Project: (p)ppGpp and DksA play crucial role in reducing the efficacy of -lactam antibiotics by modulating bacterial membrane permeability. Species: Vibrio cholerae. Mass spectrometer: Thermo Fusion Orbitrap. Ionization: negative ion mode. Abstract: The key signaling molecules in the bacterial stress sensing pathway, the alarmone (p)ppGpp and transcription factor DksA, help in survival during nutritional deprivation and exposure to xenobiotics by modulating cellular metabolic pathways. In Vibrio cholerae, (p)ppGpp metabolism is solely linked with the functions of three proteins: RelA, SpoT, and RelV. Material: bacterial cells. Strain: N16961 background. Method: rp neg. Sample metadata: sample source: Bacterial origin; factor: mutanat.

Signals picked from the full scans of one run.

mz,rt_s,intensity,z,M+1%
191.9462,219,3.4e4,-,-
298.0699,219,1.8e4,-,-
146.9613,219,1.4e4,-,-
328.9039,219,9.0e3,-,-
119.9074,219,7.4e3,-,-
403.8787,219,6.7e3,-,-
365.8838,219,6.7e3,-,-
232.9351,219,6.2e3,-,-
255.9220,219,6.0e3,-,-
262.9119,219,5.6e3,-,-
203.8444,219,5.6e3,-,-
395.9087,219,5.5e3,-,-
94.9249,219,5.4e3,-,-
178.9489,219,5.3e3,-,-
420.8687,219,4.6e3,-,-
362.9411,219,4.2e3,-,-
261.8134,219,3.9e3,-,-
324.9427,219,3.3e3,-,-
174.8871,219,3.0e3,-,-
117.9285,221,3.6e4,-,-
127.0148,221,1.7e4,-,-
265.9509,221,1.4e4,-,-
90.9931,221,1.4e4,-,-
175.9686,221,1.2e4,-,-
326.9036,221,1.0e4,-,-
302.1360,221,7.2e3,-,-
91.2346,221,6.4e3,-,-
342.8249,221,3.4e3,-,-
311.9438,221,2.8e3,-,-
101.0242,223,3.7e4,-,-
267.8481,223,3.3e4,-,-
242.9437,223,3.3e4,-,-
259.9338,223,1.1e4,-,-
378.9186,223,1.1e4,-,-
170.8708,223,9.0e3,-,-
394.8910,223,8.1e3,-,-
169.8336,223,7.5e3,-,-
392.8684,223,6.9e3,-,-
163.0399,223,6.4e3,-,-
172.8678,223,5.4e3,-,-
124.0402,223,5.0e3,-,-
325.9065,223,4.7e3,-,-
689.1051,223,4.4e3,-,-
95.0249,223,3.0e3,-,-
91.0143,224,1.8e4,-,-
127.0399,224,1.6e4,-,-
170.8331,224,1.5e4,-,-
546.6091,224,1.2e4,-,-
384.9356,224,1.1e4,-,-
191.8551,224,9.0e3,-,-
136.8628,224,6.4e3,-,-
194.8557,224,5.9e3,-,-
316.1516,224,5.7e3,-,-
274.1411,224,5.1e3,-,-
274.8590,224,4.8e3,-,-
118.9924,224,4.5e3,-,-
357.8730,224,4.3e3,-,-
456.8788,224,4.2e3,-,-
346.0561,224,4.1e3,-,-
244.8846,224,3.0e3,-,-
334.8803,224,2.8e3,-,-
259.8163,226,3.1e4,-,-
164.8361,226,1.6e4,-,-
168.8362,226,8.8e3,-,-
167.8366,226,7.5e3,-,-
172.8301,226,6.7e3,-,-
183.0274,226,6.1e3,-,-
327.8594,226,5.0e3,-,-
374.9069,226,5.0e3,-,-
186.8976,226,4.0e3,-,-
158.8466,226,4.0e3,-,-
143.8650,226,3.9e3,-,-
113.0002,226,2.6e3,-,-
117.0192,228,3.6e4,-,-
197.9632,228,1.4e4,-,-
217.1195,228,1.2e4,-,-
466.0524,228,9.9e3,-,-
210.9497,228,9.3e3,-,-
306.9193,228,7.5e3,-,-
282.8413,228,7.5e3,-,-
178.0873,228,5.4e3,-,-
133.0505,228,5.2e3,-,-
160.8437,228,3.7e3,-,-
211.9180,228,3.3e3,-,-
359.8712,228,3.0e3,-,-
551.0824,230,3.2e4,2,50
316.9481,230,2.2e4,-,-
104.9537,230,2.2e4,-,-
310.9312,230,1.5e4,-,-
327.9213,230,7.9e3,-,-
114.9897,230,7.2e3,-,-
562.0736,230,6.3e3,-,-
148.9496,230,5.8e3,-,-
114.0195,230,5.0e3,-,-
387.1148,230,4.6e3,-,-
94.9948,230,4.3e3,-,-
462.8787,230,2.9e3,-,-
303.0696,231,3.1e4,-,-
625.1607,231,9.0e3,-,-
238.1085,231,7.2e3,-,-
